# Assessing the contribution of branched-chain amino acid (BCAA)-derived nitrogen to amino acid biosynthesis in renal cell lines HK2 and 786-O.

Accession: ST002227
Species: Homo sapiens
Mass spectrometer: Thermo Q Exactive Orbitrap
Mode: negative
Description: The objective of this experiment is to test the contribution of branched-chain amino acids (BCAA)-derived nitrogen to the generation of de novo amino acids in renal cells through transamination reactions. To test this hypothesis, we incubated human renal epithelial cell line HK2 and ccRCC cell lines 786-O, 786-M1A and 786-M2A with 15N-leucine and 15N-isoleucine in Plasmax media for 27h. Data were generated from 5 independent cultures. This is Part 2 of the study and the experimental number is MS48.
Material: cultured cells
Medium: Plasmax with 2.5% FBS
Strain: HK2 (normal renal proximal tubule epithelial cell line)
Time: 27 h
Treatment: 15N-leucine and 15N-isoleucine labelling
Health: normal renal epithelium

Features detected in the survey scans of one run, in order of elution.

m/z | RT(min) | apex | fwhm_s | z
377.047 | 5.13 | 1.4e5 | 19 | -
116.050 | 5.13 | 1.1e5 | 19 | -
451.135 | 5.13 | 7.7e4 | 14 | -
513.109 | 5.13 | 6.3e4 | 14 | -
277.143 | 5.13 | 5.8e4 | 179 | -
105.936 | 5.17 | 6.6e5 | 24 | -
174.954 | 5.17 | 3.0e5 | 111 | -
125.900 | 5.17 | 2.6e5 | 19 | -
78.919 | 5.17 | 1.1e5 | 17 | -
170.996 | 5.19 | 3.9e5 | 35 | -
170.082 | 5.19 | 9.2e4 | 125 | -
476.984 | 5.19 | 8.3e4 | 28 | -
180.033 | 5.21 | 9.2e4 | 24 | -
152.035 | 5.23 | 2.2e5 | 30 | -
219.185 | 5.23 | 8.7e4 | 36 | -
117.068 | 5.26 | 5.2e4 | 5 | -
78.919 | 5.28 | 1.4e5 | 6 | -
94.993 | 5.28 | 5.6e4 | 56 | -
152.995 | 5.30 | 5.1e4 | 37 | -
219.140 | 5.32 | 5.1e4 | 40 | -
95.980 | 5.34 | 3.5e5 | 9 | -
96.977 | 5.34 | 2.4e5 | 83 | -
272.882 | 5.34 | 1.9e5 | 142 | -
105.019 | 5.34 | 1.4e5 | 40 | -
169.849 | 5.39 | 8.1e5 | 18 | -
310.901 | 5.39 | 1.3e5 | 72 | -
127.040 | 5.39 | 5.1e4 | 118 | -
80.917 | 5.41 | 4.9e5 | 9 | -
160.849 | 5.41 | 9.7e4 | 24 | -
167.851 | 5.43 | 6.9e5 | 13 | -
125.900 | 5.43 | 1.9e5 | 10 | -
174.961 | 5.43 | 6.8e4 | 91 | -
138.019 | 5.45 | 6.6e5 | 40 | -
76.970 | 5.45 | 2.4e5 | 66 | -
158.851 | 5.45 | 7.1e4 | 23 | -
134.973 | 5.45 | 5.6e4 | 45 | -
142.917 | 5.47 | 3.1e5 | 10 | -
219.185 | 5.47 | 8.7e4 | 33 | -
146.082 | 5.47 | 7.1e4 | 23 | -
78.919 | 5.49 | 5.7e5 | 10 | -
96.984 | 5.49 | 6.4e4 | 207 | -
300.008 | 5.51 | 2.3e5 | 26 | -
135.029 | 5.51 | 2.3e5 | 7 | -
243.061 | 5.51 | 1.3e5 | 18 | -
377.982 | 5.51 | 5.5e4 | 40 | -
95.980 | 5.53 | 3.3e5 | 68 | -
220.766 | 5.53 | 2.0e5 | 23 | -
117.068 | 5.53 | 1.9e5 | 17 | -
312.010 | 5.53 | 6.1e4 | 41 | -
224.762 | 5.56 | 3.7e5 | 24 | -
206.949 | 5.56 | 1.1e5 | 188 | -
219.186 | 5.56 | 8.9e4 | 38 | -
222.764 | 5.58 | 5.2e5 | 23 | -
249.781 | 5.58 | 1.9e5 | 22 | -
260.779 | 5.58 | 1.3e5 | 19 | -
251.779 | 5.58 | 1.1e5 | 23 | -
247.783 | 5.58 | 9.7e4 | 23 | -
121.029 | 5.60 | 6.6e5 | 18 | -
140.919 | 5.60 | 5.4e5 | 14 | -
171.847 | 5.60 | 3.8e5 | 22 | -
302.006 | 5.60 | 2.1e5 | 26 | -
226.760 | 5.60 | 9.5e4 | 22 | -
260.979 | 5.60 | 9.4e4 | 18 | -
78.919 | 5.62 | 8.0e5 | 8 | -
142.917 | 5.62 | 5.8e5 | 10 | -
330.860 | 5.62 | 3.4e5 | 35 | 1
258.781 | 5.62 | 2.0e5 | 19 | -
256.783 | 5.62 | 1.2e5 | 19 | -
258.981 | 5.64 | 1.1e5 | 18 | -
256.878 | 5.64 | 6.3e4 | 32 | -
268.739 | 5.64 | 5.7e4 | 35 | -
332.858 | 5.66 | 3.8e5 | 36 | 1
165.894 | 5.66 | 3.6e5 | 26 | -
253.883 | 5.66 | 8.9e4 | 36 | -
255.881 | 5.66 | 8.8e4 | 36 | -
267.747 | 5.66 | 8.1e4 | 17 | -
269.745 | 5.66 | 6.1e4 | 22 | -
138.019 | 5.68 | 6.4e5 | 78 | -
266.740 | 5.68 | 5.3e4 | 40 | -
290.036 | 5.71 | 8.6e4 | 17 | -
272.921 | 5.71 | 5.9e4 | 40 | -
226.029 | 5.71 | 5.1e4 | 15 | -
142.917 | 5.73 | 5.5e5 | 12 | -
129.092 | 5.73 | 4.7e5 | 49 | -
164.114 | 5.73 | 9.7e4 | 17 | -
208.104 | 5.73 | 6.8e4 | 15 | -
315.001 | 5.73 | 5.2e4 | 15 | -
163.896 | 5.75 | 3.6e5 | 26 | -
182.824 | 5.75 | 1.5e5 | 21 | -
263.182 | 5.75 | 1.2e5 | 14 | -
184.822 | 5.75 | 8.7e4 | 19 | -
180.826 | 5.75 | 8.5e4 | 19 | -
313.003 | 5.75 | 6.0e4 | 14 | -
127.897 | 5.77 | 2.6e5 | 17 | -
271.232 | 5.77 | 9.7e4 | 12 | -
220.007 | 5.77 | 6.4e4 | 23 | -
125.900 | 5.79 | 6.6e5 | 17 | -
125.125 | 5.79 | 3.7e5 | 10 | -
223.797 | 5.79 | 2.9e5 | 10 | -
90.971 | 5.79 | 2.4e5 | 181 | -
221.800 | 5.79 | 2.1e5 | 11 | -
225.795 | 5.79 | 1.6e5 | 11 | -
298.086 | 5.79 | 1.4e5 | 15 | -
78.918 | 5.81 | 5.1e5 | 6 | -
178.815 | 5.81 | 5.0e5 | 19 | -
176.817 | 5.81 | 3.5e5 | 18 | -
117.068 | 5.81 | 3.5e5 | 17 | -
180.812 | 5.81 | 2.2e5 | 19 | -
134.894 | 5.83 | 6.8e5 | 5 | -
167.836 | 5.85 | 6.7e5 | 5 | -
116.928 | 5.85 | 2.7e5 | 11 | -
182.080 | 5.85 | 2.3e5 | 12 | -
136.877 | 5.85 | 1.5e5 | 14 | -
174.030 | 5.85 | 9.3e4 | 11 | -
269.054 | 5.85 | 6.0e4 | 18 | -
215.781 | 5.88 | 9.7e4 | 15 | -
184.077 | 5.88 | 7.2e4 | 12 | -
140.872 | 5.88 | 6.7e4 | 11 | -
155.071 | 5.88 | 5.3e4 | 112 | -
94.925 | 5.90 | 2.7e5 | 6 | -
119.947 | 5.90 | 2.0e5 | 20 | -
138.875 | 5.90 | 1.7e5 | 14 | -
180.925 | 5.90 | 8.7e4 | 14 | -
246.897 | 5.90 | 8.4e4 | 10 | -
121.944 | 5.90 | 7.8e4 | 19 | -
286.890 | 5.90 | 6.0e4 | 13 | -
216.780 | 5.90 | 5.3e4 | 13 | -
126.126 | 5.90 | 5.2e4 | 19 | -
92.928 | 5.92 | 4.7e5 | 6 | -
123.115 | 5.92 | 1.7e5 | 27 | -
213.783 | 5.92 | 1.7e5 | 13 | -
211.785 | 5.92 | 7.8e4 | 15 | -
214.782 | 5.92 | 5.4e4 | 13 | -
114.056 | 5.94 | 5.1e5 | 5 | -
197.807 | 5.96 | 1.2e5 | 31 | -
230.986 | 5.96 | 1.1e5 | 16 | -
198.892 | 5.96 | 5.8e4 | 15 | -
238.884 | 5.96 | 5.8e4 | 10 | -
151.061 | 5.98 | 2.3e5 | 21 | -
173.828 | 6.00 | 5.2e5 | 34 | -
346.878 | 6.00 | 1.8e5 | 18 | -
135.970 | 6.00 | 1.7e5 | 93 | -
232.984 | 6.00 | 1.2e5 | 14 | -
365.888 | 6.00 | 9.4e4 | 19 | -
250.834 | 6.00 | 5.6e4 | 11 | -
94.925 | 6.02 | 5.3e5 | 8 | -
172.829 | 6.02 | 2.2e5 | 40 | -
115.059 | 6.02 | 1.2e5 | 5 | -
348.875 | 6.02 | 8.9e4 | 14 | -
139.022 | 6.02 | 5.5e4 | 10 | -
154.036 | 6.05 | 2.4e5 | 38 | -
114.936 | 6.05 | 1.3e5 | 54 | -
190.038 | 6.05 | 5.3e4 | 15 | -
130.957 | 6.07 | 4.8e5 | 8 | -
168.836 | 6.07 | 2.7e5 | 43 | -
115.053 | 6.07 | 2.5e5 | 5 | -
174.828 | 6.07 | 1.1e5 | 30 | -
155.865 | 6.07 | 5.9e4 | 44 | -
147.029 | 6.09 | 6.8e4 | 29 | -
170.833 | 6.11 | 4.5e5 | 41 | -
165.019 | 6.11 | 3.0e5 | 169 | -
115.059 | 6.11 | 2.9e5 | 5 | -
417.179 | 6.11 | 1.5e5 | 40 | -
172.842 | 6.11 | 9.3e4 | 25 | -
174.839 | 6.11 | 8.8e4 | 30 | -
254.038 | 6.13 | 9.3e4 | 19 | -
255.034 | 6.15 | 3.9e5 | 19 | -
258.055 | 6.15 | 1.9e5 | 36 | 1
333.011 | 6.15 | 1.6e5 | 17 | -
208.923 | 6.15 | 7.5e4 | 15 | -
201.076 | 6.15 | 6.6e4 | 13 | -
411.088 | 6.15 | 6.6e4 | 22 | -
114.051 | 6.15 | 6.4e4 | 6 | -
256.058 | 6.17 | 5.1e5 | 34 | -
123.902 | 6.17 | 2.7e5 | 26 | -
118.951 | 6.17 | 1.2e5 | 40 | -
149.045 | 6.17 | 5.1e4 | 14 | -
130.957 | 6.19 | 6.5e5 | 9 | -
103.999 | 6.19 | 5.3e5 | 37 | -
135.894 | 6.19 | 4.9e5 | 20 | 1
114.068 | 6.19 | 5.8e4 | 20 | -
132.862 | 6.19 | 5.6e4 | 20 | -
187.060 | 6.19 | 5.1e4 | 29 | -
132.900 | 6.21 | 2.3e5 | 48 | -
132.873 | 6.21 | 5.2e4 | 9 | -
76.959 | 6.23 | 7.5e4 | 48 | -
386.181 | 6.23 | 5.3e4 | 20 | -
189.076 | 6.25 | 1.3e5 | 36 | -
269.900 | 6.25 | 9.6e4 | 43 | -
140.071 | 6.25 | 9.5e4 | 43 | -
114.060 | 6.25 | 8.9e4 | 20 | -
125.900 | 6.25 | 7.8e4 | 20 | -
114.051 | 6.25 | 7.7e4 | 10 | -
96.966 | 6.25 | 6.9e4 | 10 | -
114.059 | 6.25 | 6.7e4 | 17 | -
261.054 | 6.25 | 5.6e4 | 24 | -
115.053 | 6.27 | 8.1e5 | 14 | 1
266.803 | 6.27 | 4.4e5 | 40 | -
138.860 | 6.27 | 3.6e5 | 55 | -
212.023 | 6.27 | 2.6e5 | 30 | -
419.175 | 6.27 | 7.6e4 | 31 | -
153.868 | 6.27 | 7.4e4 | 44 | -
307.165 | 6.27 | 5.3e4 | 30 | -
238.127 | 6.30 | 5.1e5 | 34 | -
80.917 | 6.30 | 1.4e5 | 22 | -
227.128 | 6.32 | 6.3e4 | 40 | -
326.759 | 6.34 | 3.3e5 | 37 | -
141.923 | 6.34 | 2.3e5 | 100 | -
331.149 | 6.34 | 1.6e5 | 32 | -
137.891 | 6.34 | 1.6e5 | 41 | -
156.865 | 6.34 | 6.6e4 | 20 | -
135.894 | 6.36 | 4.4e5 | 30 | -
177.033 | 6.36 | 1.7e5 | 26 | -
189.095 | 6.36 | 6.9e4 | 26 | -
331.983 | 6.36 | 6.8e4 | 17 | -
132.862 | 6.36 | 5.3e4 | 22 | -
152.871 | 6.38 | 3.5e5 | 35 | -
324.761 | 6.38 | 1.6e5 | 35 | -
191.019 | 6.38 | 6.9e4 | 31 | -
293.175 | 6.40 | 7.3e5 | 37 | -
329.152 | 6.40 | 4.7e5 | 34 | -
154.868 | 6.40 | 2.7e5 | 29 | -
242.103 | 6.40 | 1.5e5 | 32 | -
233.102 | 6.40 | 9.2e4 | 34 | -
244.118 | 6.40 | 7.6e4 | 31 | -
91.022 | 6.42 | 7.7e5 | 5 | -
126.905 | 6.42 | 6.3e4 | 24 | -
275.097 | 6.44 | 3.5e5 | 29 | -
96.977 | 6.44 | 1.6e5 | 11 | -
330.753 | 6.44 | 1.3e5 | 35 | -
208.923 | 6.44 | 1.1e5 | 31 | -
260.128 | 6.44 | 9.3e4 | 39 | -
316.139 | 6.44 | 7.6e4 | 30 | -
309.170 | 6.44 | 5.3e4 | 32 | -
91.022 | 6.46 | 7.5e5 | 17 | -
223.108 | 6.46 | 7.3e4 | 31 | -
145.028 | 6.46 | 7.1e4 | 20 | -
328.167 | 6.48 | 1.7e5 | 36 | -
226.108 | 6.48 | 9.6e4 | 27 | -
382.720 | 6.48 | 9.3e4 | 29 | -
204.087 | 6.48 | 7.4e4 | 22 | -
188.092 | 6.50 | 7.4e5 | 30 | -
160.841 | 6.50 | 1.6e5 | 6 | -
162.838 | 6.50 | 1.6e5 | 9 | -
294.178 | 6.50 | 1.4e5 | 40 | -
195.810 | 6.50 | 1.1e5 | 10 | -
330.155 | 6.50 | 1.1e5 | 30 | -
156.066 | 6.50 | 9.7e4 | 16 | -
199.804 | 6.50 | 8.0e4 | 19 | -
208.905 | 6.50 | 7.2e4 | 16 | -
397.197 | 6.50 | 6.9e4 | 21 | -
363.971 | 6.50 | 6.7e4 | 17 | -
236.104 | 6.50 | 5.9e4 | 17 | -
238.006 | 6.50 | 5.4e4 | 23 | -
208.944 | 6.52 | 1.5e5 | 20 | -
388.711 | 6.52 | 1.3e5 | 30 | -
82.954 | 6.52 | 6.8e4 | 20 | -
618.547 | 6.52 | 6.4e4 | 20 | -
578.560 | 6.52 | 6.2e4 | 16 | -
215.092 | 6.52 | 5.6e4 | 40 | -
212.928 | 6.54 | 6.9e5 | 15 | -
444.673 | 6.54 | 1.9e5 | 32 | -
239.003 | 6.54 | 1.8e5 | 34 | -
500.634 | 6.54 | 1.6e5 | 22 | -
562.586 | 6.54 | 1.5e5 | 30 | -
162.040 | 6.54 | 1.1e5 | 26 | -
558.593 | 6.54 | 1.0e5 | 12 | -
316.980 | 6.54 | 9.9e4 | 15 | -
506.625 | 6.54 | 9.6e4 | 25 | -
152.029 | 6.54 | 7.1e4 | 12 | -
622.541 | 6.54 | 6.2e4 | 7 | -
347.137 | 6.54 | 5.9e4 | 24 | -
270.797 | 6.57 | 5.6e5 | 39 | -
215.041 | 6.57 | 5.6e5 | 12 | -
335.901 | 6.57 | 3.5e5 | 21 | -
270.897 | 6.57 | 2.8e5 | 42 | -
328.756 | 6.57 | 2.7e5 | 35 | -
290.905 | 6.57 | 2.3e5 | 17 | -
386.714 | 6.57 | 2.1e5 | 32 | -
384.717 | 6.57 | 1.9e5 | 36 | -
150.032 | 6.57 | 1.8e5 | 14 | -
504.628 | 6.57 | 1.5e5 | 27 | -
560.590 | 6.57 | 1.5e5 | 30 | -
442.676 | 6.57 | 1.4e5 | 34 | -
446.670 | 6.57 | 1.4e5 | 34 | -
389.888 | 6.57 | 1.2e5 | 19 | -
210.920 | 6.57 | 9.4e4 | 14 | -
620.545 | 6.57 | 8.4e4 | 9 | -
113.060 | 6.57 | 7.3e4 | 10 | -
100.971 | 6.57 | 6.5e4 | 17 | -
440.678 | 6.57 | 6.2e4 | 31 | -
448.667 | 6.57 | 5.7e4 | 30 | -
268.800 | 6.59 | 7.9e5 | 41 | -
364.888 | 6.59 | 6.5e5 | 19 | 1
268.900 | 6.59 | 6.1e5 | 46 | -
414.875 | 6.59 | 3.3e5 | 12 | 1
380.904 | 6.59 | 3.1e5 | 24 | -
183.015 | 6.59 | 2.8e5 | 11 | -
140.010 | 6.59 | 2.4e5 | 14 | -
173.957 | 6.59 | 2.1e5 | 24 | -
272.794 | 6.59 | 2.0e5 | 37 | -
207.978 | 6.59 | 1.7e5 | 11 | -
379.908 | 6.59 | 1.6e5 | 19 | -
439.875 | 6.59 | 1.5e5 | 19 | -
442.866 | 6.59 | 1.5e5 | 18 | -
251.018 | 6.59 | 1.4e5 | 11 | -
458.882 | 6.59 | 1.1e5 | 13 | -
316.901 | 6.59 | 1.1e5 | 47 | -
136.877 | 6.59 | 1.0e5 | 11 | -
564.584 | 6.59 | 1.0e5 | 20 | -
395.867 | 6.59 | 9.6e4 | 12 | -
164.839 | 6.59 | 9.2e4 | 11 | -
517.851 | 6.59 | 8.7e4 | 10 | -
348.875 | 6.59 | 7.8e4 | 15 | -
318.060 | 6.59 | 7.7e4 | 10 | -
284.774 | 6.59 | 7.0e4 | 41 | -
483.881 | 6.59 | 6.9e4 | 18 | -
207.071 | 6.59 | 5.8e4 | 7 | -
253.015 | 6.59 | 5.4e4 | 10 | -
424.912 | 6.59 | 5.3e4 | 5 | -
311.911 | 6.61 | 7.2e5 | 47 | -
169.098 | 6.61 | 6.4e5 | 20 | 1
234.930 | 6.61 | 4.5e5 | 47 | -
390.885 | 6.61 | 3.9e5 | 20 | 1
440.871 | 6.61 | 3.5e5 | 18 | -
150.886 | 6.61 | 3.3e5 | 43 | -
396.864 | 6.61 | 2.8e5 | 18 | 1
210.841 | 6.61 | 2.4e5 | 37 | -
502.631 | 6.61 | 1.9e5 | 31 | -
236.927 | 6.61 | 1.9e5 | 48 | -
174.954 | 6.61 | 1.4e5 | 23 | -
518.848 | 6.61 | 1.3e5 | 12 | 1
132.946 | 6.61 | 1.2e5 | 23 | -
205.074 | 6.61 | 1.1e5 | 19 | -
484.878 | 6.61 | 9.9e4 | 15 | -
562.855 | 6.61 | 8.6e4 | 10 | -
138.875 | 6.61 | 8.2e4 | 11 | -
413.878 | 6.61 | 7.9e4 | 16 | -
162.842 | 6.61 | 6.9e4 | 15 | -
561.858 | 6.61 | 6.6e4 | 6 | -
155.946 | 6.61 | 5.3e4 | 20 | -
510.874 | 6.61 | 5.2e4 | 19 | -
130.889 | 6.63 | 8.1e5 | 21 | -
128.892 | 6.63 | 7.1e5 | 28 | 1
152.883 | 6.63 | 4.0e5 | 35 | -
132.886 | 6.63 | 3.0e5 | 6 | -
208.845 | 6.63 | 1.6e5 | 40 | -
474.841 | 6.63 | 9.6e4 | 19 | 1
576.563 | 6.63 | 5.3e4 | 12 | -
154.947 | 6.65 | 4.9e5 | 25 | -
248.053 | 6.65 | 3.8e5 | 57 | -
154.880 | 6.65 | 1.5e5 | 31 | -
174.946 | 6.65 | 1.5e5 | 21 | -
212.838 | 6.65 | 1.2e5 | 35 | -
233.933 | 6.65 | 1.1e5 | 47 | -
358.911 | 6.65 | 9.8e4 | 25 | -
204.825 | 6.65 | 6.9e4 | 11 | -
262.783 | 6.65 | 6.7e4 | 14 | -
242.960 | 6.65 | 6.4e4 | 20 | -
264.780 | 6.65 | 5.3e4 | 12 | -
87.045 | 6.67 | 7.0e5 | 5 | -
146.866 | 6.67 | 3.9e5 | 39 | -
87.008 | 6.67 | 1.9e5 | 17 | -
96.977 | 6.67 | 1.5e5 | 14 | -
441.870 | 6.67 | 1.0e5 | 16 | -
235.930 | 6.67 | 9.7e4 | 39 | -
381.904 | 6.67 | 9.5e4 | 21 | -
421.929 | 6.67 | 7.8e4 | 31 | -
144.869 | 6.69 | 3.5e5 | 39 | -
315.904 | 6.69 | 2.1e5 | 47 | 1
304.015 | 6.69 | 7.1e4 | 25 | -
438.983 | 6.69 | 5.3e4 | 25 | -
117.019 | 6.71 | 2.1e5 | 19 | -
99.925 | 6.71 | 1.8e5 | 49 | -
434.891 | 6.71 | 1.5e5 | 43 | 1
200.950 | 6.71 | 1.2e5 | 42 | -
355.918 | 6.71 | 9.6e4 | 40 | -
357.915 | 6.71 | 7.4e4 | 28 | -
278.936 | 6.71 | 6.9e4 | 39 | -
407.901 | 6.71 | 5.1e4 | 20 | -
253.941 | 6.73 | 2.5e5 | 43 | -
96.960 | 6.73 | 1.3e5 | 5 | -
148.863 | 6.73 | 1.3e5 | 37 | -
276.931 | 6.75 | 8.3e5 | 42 | -
257.924 | 6.75 | 2.6e5 | 42 | -
334.911 | 6.75 | 1.3e5 | 42 | -
302.927 | 6.75 | 1.1e5 | 42 | -
433.895 | 6.75 | 8.4e4 | 40 | -
277.940 | 6.75 | 5.3e4 | 11 | -
329.922 | 6.77 | 7.8e5 | 44 | -
254.938 | 6.77 | 5.4e5 | 44 | -
251.944 | 6.77 | 3.1e5 | 44 | -
98.974 | 6.77 | 1.3e5 | 41 | -
96.966 | 6.77 | 1.2e5 | 11 | -
259.920 | 6.79 | 1.9e5 | 42 | -
356.914 | 6.79 | 1.8e5 | 44 | -
277.930 | 6.79 | 1.5e5 | 39 | -
260.917 | 6.79 | 1.1e5 | 40 | -
87.008 | 6.82 | 2.1e5 | 8 | -
132.886 | 6.82 | 2.0e5 | 24 | -
